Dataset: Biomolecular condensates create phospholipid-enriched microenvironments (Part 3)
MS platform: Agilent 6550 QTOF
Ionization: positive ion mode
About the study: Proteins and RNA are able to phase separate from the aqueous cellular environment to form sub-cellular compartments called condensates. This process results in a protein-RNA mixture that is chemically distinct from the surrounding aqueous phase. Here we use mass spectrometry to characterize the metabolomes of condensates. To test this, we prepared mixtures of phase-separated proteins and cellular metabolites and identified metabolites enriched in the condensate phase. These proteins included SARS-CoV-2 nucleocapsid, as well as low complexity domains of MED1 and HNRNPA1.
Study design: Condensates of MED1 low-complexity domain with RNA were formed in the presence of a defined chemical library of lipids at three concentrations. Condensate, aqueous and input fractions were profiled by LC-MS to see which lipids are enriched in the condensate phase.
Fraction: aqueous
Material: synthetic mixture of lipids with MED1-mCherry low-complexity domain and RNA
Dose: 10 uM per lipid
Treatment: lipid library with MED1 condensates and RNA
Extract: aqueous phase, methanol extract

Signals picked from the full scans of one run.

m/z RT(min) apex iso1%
241.223 3.33 1.9e4 -
190.095 3.36 2.3e4 -
206.106 3.44 2.6e4 -
177.090 3.44 1.9e4 -
295.199 3.49 3.4e4 -
227.202 3.49 1.8e4 -
291.264 3.52 2.0e4 -
190.091 3.54 2.5e4 -
266.214 3.57 3.1e4 -
129.067 3.59 4.0e4 -
149.025 3.61 2.3e4 -
236.094 3.61 1.9e4 -
220.172 3.69 4.9e4 -
326.110 3.69 4.1e4 -
122.097 3.69 2.5e4 -
262.129 3.71 2.5e4 -
344.210 3.85 4.9e4 -
328.234 3.85 2.1e4 -
60.045 3.92 5.1e4 -
774.590 4.13 2.5e4 -
227.199 4.13 2.2e4 -
209.157 4.13 2.0e4 -
198.149 4.15 2.3e4 -
292.191 4.15 2.2e4 -
351.227 4.17 2.1e4 -
149.023 4.17 2.1e4 -
89.071 4.25 2.9e4 -
291.264 4.27 2.1e4 -
194.103 4.32 3.5e4 -
415.212 4.32 2.1e4 -
208.119 4.35 2.2e4 -
206.139 4.55 2.4e4 -
388.236 4.57 4.0e4 -
277.141 4.58 2.9e4 -
209.156 4.81 2.1e4 -
149.023 4.85 1.9e4 -
247.094 4.90 5.4e4 -
236.094 4.90 2.1e4 -
292.191 4.91 2.2e4 -
774.590 4.91 2.0e4 -
206.139 4.95 3.2e4 -
235.181 5.14 3.2e4 -
236.087 5.23 2.0e4 -
198.113 5.26 2.1e4 -
236.093 5.33 1.9e4 -
393.210 5.36 2.5e4 -
326.109 5.46 2.2e4 -
295.197 5.61 3.0e4 -
571.431 5.79 2.5e4 -
340.125 5.82 2.6e4 -
236.077 5.92 2.3e4 -
196.046 5.94 3.2e4 -
415.254 5.96 2.9e4 -
139.050 6.00 2.9e4 -
593.443 6.17 3.5e4 64
139.050 6.40 3.4e4 -
615.457 6.53 4.6e4 64
317.056 6.58 1.9e4 -
921.244 6.63 3.2e4 -
272.259 6.68 2.0e4 -
601.441 6.68 2.0e4 -
302.197 6.70 2.1e4 -
208.169 6.76 3.0e4 -
637.469 6.83 4.7e4 66
249.108 6.98 3.5e4 -
173.092 7.05 2.3e4 -
351.153 7.10 3.4e4 -
295.195 7.13 2.2e4 -
659.482 7.16 4.3e4 73
901.237 7.16 3.8e4 -
609.145 7.18 4.0e4 -
629.152 7.21 1.8e4 -
191.103 7.23 2.0e4 -
190.090 7.26 1.6e4 -
645.467 7.31 2.1e4 -
331.259 7.36 3.1e4 -
681.496 7.43 4.4e4 79
210.100 7.44 2.0e4 -
420.332 7.44 1.9e4 -
166.087 7.48 5.0e4 -
667.480 7.56 2.1e4 -
182.081 7.62 3.8e4 -
703.509 7.67 3.8e4 77
321.315 7.69 1.7e4 -
102.091 7.74 1.6e4 -
425.374 7.76 1.7e4 -
188.091 7.81 1.5e4 -
316.213 7.81 1.4e4 -
689.493 7.82 1.5e4 -
224.120 7.84 2.5e4 -
629.153 7.86 2.5e4 -
613.341 7.86 1.2e4 -
226.189 7.87 1.6e4 -
148.097 7.89 5.1e4 -
176.093 7.89 3.3e4 -
272.080 7.89 2.1e4 -
253.131 7.91 2.4e4 -
270.156 7.91 2.0e4 -
250.144 7.91 1.2e4 -
275.111 7.92 3.2e4 -
222.149 7.92 2.7e4 -
323.135 7.92 1.4e4 -
192.088 7.92 1.0e4 -
224.209 7.92 9.9e3 -
424.270 7.94 3.1e4 -
456.296 7.94 1.3e4 -
922.010 7.94 1.0e4 -
725.522 7.96 2.4e4 93
86.096 7.96 1.8e4 -
442.282 7.96 1.5e4 -
313.238 7.96 1.3e4 -
474.268 7.97 9.3e3 -
208.135 7.99 2.4e4 -
943.224 7.99 1.1e4 -
210.115 7.99 9.6e3 -
89.070 8.01 1.5e4 -
343.258 8.02 1.2e4 -
321.315 8.04 1.7e4 -
268.264 8.06 3.0e4 -
331.054 8.07 2.1e4 -
711.506 8.09 1.1e4 -
372.078 8.09 1.0e4 -
144.066 8.11 1.4e4 -
230.064 8.14 2.8e4 -
130.050 8.15 4.1e4 -
424.270 8.15 3.8e4 -
102.055 8.15 3.0e4 -
192.123 8.15 2.7e4 -
86.096 8.17 2.7e4 -
442.282 8.17 2.0e4 -
425.287 8.17 1.7e4 -
456.296 8.17 1.5e4 -
239.164 8.17 1.2e4 -
943.225 8.17 9.0e3 -
568.458 8.19 1.7e4 -
747.534 8.20 1.7e4 76
657.367 8.25 1.3e4 -
254.175 8.25 9.0e3 -
540.427 8.27 3.7e4 -
401.348 8.27 2.3e4 -
176.103 8.27 8.0e3 -
399.107 8.29 8.1e3 -
265.182 8.30 8.4e3 -
171.112 8.30 7.2e3 -
541.430 8.32 1.4e4 -
226.183 8.34 9.4e3 -
228.232 8.34 8.1e3 -
337.063 8.35 9.0e3 -
338.234 8.35 8.6e3 -
249.186 8.35 8.3e3 -
324.216 8.35 8.0e3 -
733.519 8.35 7.5e3 -
333.168 8.37 3.8e4 -
319.137 8.37 3.4e4 -
347.183 8.37 3.3e4 -
790.631 8.37 1.2e4 -
188.091 8.37 1.2e4 -
297.155 8.37 1.1e4 -
280.191 8.37 9.8e3 -
153.064 8.37 9.7e3 -
250.181 8.37 8.1e3 -
177.088 8.39 2.9e4 -
314.182 8.39 2.8e4 -
122.082 8.39 2.5e4 -
332.184 8.39 1.6e4 -
344.115 8.39 1.4e4 -
378.177 8.39 1.4e4 -
264.196 8.39 1.0e4 -
267.125 8.39 1.0e4 -
200.053 8.39 8.0e3 -
214.033 8.40 1.4e4 -
168.102 8.40 1.2e4 -
309.173 8.40 1.1e4 -
360.202 8.42 5.0e4 19
391.019 8.42 2.7e4 -
249.109 8.42 2.7e4 -
192.050 8.45 3.6e4 -
146.045 8.45 1.4e4 -
297.278 8.45 9.7e3 -
812.547 8.47 1.4e4 -
239.164 8.47 1.2e4 -
124.086 8.49 4.5e4 -
769.548 8.49 1.2e4 77
415.213 8.49 1.1e4 -
274.104 8.50 5.1e4 16
241.216 8.50 2.0e4 -
342.227 8.50 1.2e4 -
255.195 8.50 1.2e4 -
327.210 8.50 1.1e4 -
192.123 8.52 3.7e4 -
213.185 8.52 2.3e4 -
354.285 8.52 8.1e3 -
252.240 8.54 1.9e4 -
212.201 8.54 1.3e4 -
215.128 8.54 1.0e4 -
181.121 8.54 8.7e3 -
199.136 8.54 7.6e3 -
176.103 8.54 7.3e3 -
302.197 8.55 3.5e4 -
285.241 8.55 1.3e4 -
